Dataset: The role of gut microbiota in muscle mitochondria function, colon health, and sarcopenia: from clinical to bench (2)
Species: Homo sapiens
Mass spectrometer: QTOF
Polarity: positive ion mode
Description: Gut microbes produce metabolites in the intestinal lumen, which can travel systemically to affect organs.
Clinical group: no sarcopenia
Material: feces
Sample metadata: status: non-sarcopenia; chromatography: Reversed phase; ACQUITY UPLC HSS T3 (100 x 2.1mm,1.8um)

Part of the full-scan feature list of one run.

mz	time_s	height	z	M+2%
181.086	135	4.4e2	-	-
239.175	135	3.7e2	-	-
190.988	135	3.1e2	-	-
68.994	135	7.6e2	-	-
302.138	135	6.2e2	-	-
225.100	135	6.0e2	-	-
177.948	135	4.5e2	-	-
142.954	135	3.9e2	-	-
376.170	135	3.8e2	-	-
171.981	135	3.1e2	-	-
126.091	136	9.9e2	-	-
207.111	136	8.1e2	-	-
282.119	136	6.6e2	-	-
184.097	136	5.7e2	-	-
299.123	136	3.9e2	-	-
94.029	136	3.7e2	-	-
208.060	136	8.3e2	-	-
474.173	136	6.2e2	-	-
230.042	136	4.7e2	-	-
223.095	136	4.2e2	-	-
297.144	136	3.6e2	-	-
333.181	136	3.2e2	-	-
223.144	137	3.6e2	-	-
263.142	137	3.5e2	-	-
115.953	137	3.1e2	-	-
251.137	137	7.1e2	-	-
222.076	137	4.0e2	-	-
181.096	138	1.1e3	-	-
109.064	138	2.8e2	-	-
253.127	138	1.0e3	-	-
221.128	138	4.6e2	-	-
169.094	139	6.1e2	-	-
77.039	139	5.2e2	-	-
228.087	139	5.0e2	-	-
79.055	139	4.7e2	-	-
309.144	139	3.5e2	-	-
192.068	139	1.0e3	-	-
224.128	139	5.0e2	-	-
214.051	139	4.9e2	-	-
132.047	139	3.8e2	-	-
244.202	140	1.1e3	-	-
183.102	140	4.3e2	-	-
314.091	140	9.9e2	-	-
266.124	140	6.7e2	-	-
174.059	140	5.7e2	-	-
303.135	140	4.7e2	-	-
250.144	141	6.0e2	-	-
203.139	141	4.7e2	-	-
164.123	141	4.4e2	-	-
281.099	141	3.7e2	-	-
113.060	141	3.2e2	-	-
200.062	141	2.8e2	-	-
150.085	141	6.8e2	-	-
245.150	141	3.8e2	-	-
163.116	141	3.8e2	-	-
109.028	141	3.7e2	-	-
317.112	141	2.9e2	-	-
390.186	142	6.9e2	-	-
126.022	142	4.1e2	-	-
200.023	142	3.5e2	-	-
148.106	142	3.0e2	-	-
93.070	142	2.8e2	-	-
295.128	142	1.1e3	-	-
295.166	142	4.4e2	-	-
269.093	143	7.4e2	-	-
160.076	143	6.9e2	-	-
347.126	143	5.1e2	-	-
425.191	143	1.4e3	1	-
132.081	143	9.1e2	-	-
144.081	143	8.9e2	-	-
133.086	143	6.9e2	-	-
130.065	143	6.7e2	-	-
89.060	143	5.9e2	-	-
143.073	143	4.2e2	-	-
227.081	143	3.8e2	-	-
158.938	143	3.7e2	-	-
390.652	143	2.9e2	-	-
159.092	144	1.0e3	-	-
253.152	144	4.7e2	-	-
170.061	144	3.6e2	-	-
321.166	144	3.2e2	-	-
259.997	144	9.4e2	-	-
234.116	144	6.8e2	-	-
56.966	144	4.7e2	-	-
332.181	144	4.6e2	-	-
138.092	144	4.5e2	-	-
245.033	144	4.4e2	-	-
195.064	144	4.2e2	-	-
241.105	144	2.9e2	-	-
259.128	145	1.3e3	-	-
242.126	145	1.1e3	-	-
212.115	145	1.0e3	-	-
209.079	145	5.7e2	-	-
191.028	145	5.5e2	-	-
167.002	145	5.0e2	-	-
95.061	145	4.8e2	-	-
283.139	145	4.7e2	-	-
197.080	145	4.6e2	-	-
155.070	145	4.3e2	-	-
258.121	145	4.1e2	-	-
226.039	145	3.8e2	-	-
166.086	145	2.8e2	-	-
181.097	145	8.3e2	-	-
257.185	145	8.1e2	-	-
118.066	145	7.5e2	-	-
273.108	145	5.6e2	-	-
91.055	145	5.0e2	-	-
185.154	145	4.9e2	-	-
79.055	145	3.4e2	-	-
227.138	145	3.1e2	-	-
167.034	146	7.5e2	-	-
119.073	146	5.5e2	-	-
297.143	146	4.5e2	-	-
111.044	146	3.8e2	-	-
281.112	146	9.5e2	-	-
143.019	146	3.4e2	-	-
298.014	146	3.0e2	-	-
244.202	147	1.1e3	-	-
489.240	147	1.0e3	-	-
87.044	147	7.0e2	-	-
263.139	147	6.2e2	-	-
289.212	147	4.7e2	-	-
199.095	147	4.7e2	-	-
216.123	147	4.6e2	-	-
279.207	147	5.6e2	-	-
354.199	148	4.1e2	-	-
97.065	148	3.6e2	-	-
400.103	148	6.2e2	-	-
202.155	148	4.8e2	-	-
238.191	148	4.2e2	-	-
182.091	148	4.2e2	-	-
249.123	149	8.8e2	-	-
290.147	149	4.6e2	-	-
225.119	149	3.4e2	-	-
185.129	149	1.4e3	-	-
224.137	149	7.3e2	-	-
241.105	149	7.0e2	-	-
167.070	149	2.7e2	-	-
183.101	150	6.6e2	-	-
187.180	150	3.6e2	-	-
262.982	150	2.8e2	-	-
295.165	150	1.2e3	-	-
95.049	150	8.9e2	-	-
309.144	150	4.6e2	-	-
179.081	150	1.2e3	-	-
122.964	150	5.7e2	-	-
126.022	150	3.7e2	-	-
136.062	150	3.3e2	-	-
141.006	150	2.8e2	-	-
260.066	151	8.2e2	-	-
305.077	151	5.0e2	-	-
118.086	151	3.3e2	-	-
303.170	151	6.1e2	-	-
143.019	151	3.0e2	-	-
463.164	152	9.1e2	-	-
196.095	152	8.0e2	-	-
174.113	152	6.1e2	-	-
181.086	152	4.7e2	-	-
101.079	152	3.0e2	-	-
286.144	152	1.2e3	1	-
311.160	152	6.6e2	-	-
239.089	152	6.1e2	-	-
211.095	153	1.0e3	-	-
230.129	153	9.5e2	-	-
263.142	153	8.2e2	-	-
262.986	153	5.7e2	-	-
139.075	153	5.7e2	-	-
71.050	153	3.1e2	-	-
120.081	153	1.0e3	-	-
240.170	153	5.2e2	-	-
264.159	153	3.5e2	-	-
191.023	153	3.5e2	-	-
455.212	153	3.1e2	-	-
169.085	154	8.4e2	-	-
190.049	154	7.7e2	-	-
251.089	154	5.9e2	-	-
272.095	154	5.8e2	-	-
171.101	154	4.7e2	-	-
136.922	154	3.9e2	-	-
93.070	154	3.2e2	-	-
79.055	154	3.2e2	-	-
107.086	154	3.1e2	-	-
165.090	154	3.1e2	-	-
269.098	154	3.0e2	-	-
237.109	154	8.1e2	-	-
207.103	154	4.3e2	-	-
309.180	154	3.9e2	-	-
225.112	154	3.5e2	-	-
298.211	154	3.4e2	-	-
155.107	154	3.1e2	-	-
312.191	155	8.0e2	-	-
326.037	155	5.7e2	-	-
386.226	155	4.2e2	-	-
316.223	156	3.5e2	-	-
136.075	156	6.8e2	-	-
339.154	156	4.4e2	-	-
229.038	156	3.5e2	-	-
86.097	157	1.3e3	-	-
314.181	157	1.2e3	-	-
297.154	157	7.9e2	-	-
